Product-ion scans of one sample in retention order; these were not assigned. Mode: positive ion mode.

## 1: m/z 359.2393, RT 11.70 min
strong (>30%): 299.079 341.322
medium (5-30%): 167.175 185.114 209.020 285.251 303.276 313.285 315.245 317.318 323.397 327.396 344.365
weak (<5%): 187.183 247.200 312.360 329.390 342.344

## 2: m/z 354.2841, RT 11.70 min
strong (>30%): 103.128 175.132
medium (5-30%): 337.310

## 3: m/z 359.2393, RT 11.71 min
strong (>30%): 299.059 327.224 341.307
medium (5-30%): 185.169 285.315 303.207 312.343 313.340 315.328 323.326 329.204 331.282
weak (<5%): 167.169 247.244 304.869 309.363 317.238 328.273

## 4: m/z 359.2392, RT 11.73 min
strong (>30%): 299.101 341.345
medium (5-30%): 185.104 285.169 303.287 313.269 315.287 327.249 331.066 340.391
weak (<5%): 167.201 209.046 243.281 247.203 314.309 316.312 323.317 329.318

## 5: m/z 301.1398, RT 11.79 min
strong (>30%): 245.120 283.330
medium (5-30%): 161.154 171.077 189.122 227.213 241.203 255.293 257.248 269.194 272.333 273.248
weak (<5%): 173.176 187.176 199.123 201.148 217.270 244.268

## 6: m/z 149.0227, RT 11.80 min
strong (>30%): 117.045 121.109
medium (5-30%): 107.125 119.078 131.089
weak (<5%): 122.113

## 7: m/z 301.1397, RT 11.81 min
strong (>30%): 245.157 283.319
medium (5-30%): 161.122 171.083 189.139 201.187 227.281 241.267 255.293 257.199 258.251 269.159 271.316 272.271 285.210
weak (<5%): 213.232 231.282 259.195

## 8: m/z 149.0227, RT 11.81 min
strong (>30%): 116.962 121.088
medium (5-30%): 81.069 105.128 119.044 131.007
weak (<5%): 67.097 69.095 85.075 116.015 122.014

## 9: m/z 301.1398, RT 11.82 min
strong (>30%): 245.114 283.296
medium (5-30%): 170.973 217.174 227.195 231.286 239.147 255.238 256.239 257.233 269.082 272.255 282.253
weak (<5%): 241.206 244.281 258.091 265.260 273.219

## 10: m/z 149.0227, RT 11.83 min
strong (>30%): 116.984 121.054
medium (5-30%): 107.086 119.055 131.001 133.053 134.919

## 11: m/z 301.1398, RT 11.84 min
strong (>30%): 245.164 283.304
medium (5-30%): 171.082 173.206 187.201 189.156 213.169 217.272 255.259 257.240 259.262 269.264 271.188 272.327 273.297 282.336 285.183
weak (<5%): 239.159

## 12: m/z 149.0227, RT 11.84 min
strong (>30%): 117.024 121.081
medium (5-30%): 81.036 119.049
weak (<5%): 85.115 105.113 106.132 132.071 133.096

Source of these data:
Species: Homo sapiens
Mass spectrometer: LTQ Orbitrap Velos (Thermo Scientific)
Study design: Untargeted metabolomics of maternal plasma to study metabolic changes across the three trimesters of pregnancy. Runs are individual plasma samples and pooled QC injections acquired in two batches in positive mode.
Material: maternal plasma
Project: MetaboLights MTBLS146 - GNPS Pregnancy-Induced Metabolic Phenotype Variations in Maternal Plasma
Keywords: Homo sapiens
Repository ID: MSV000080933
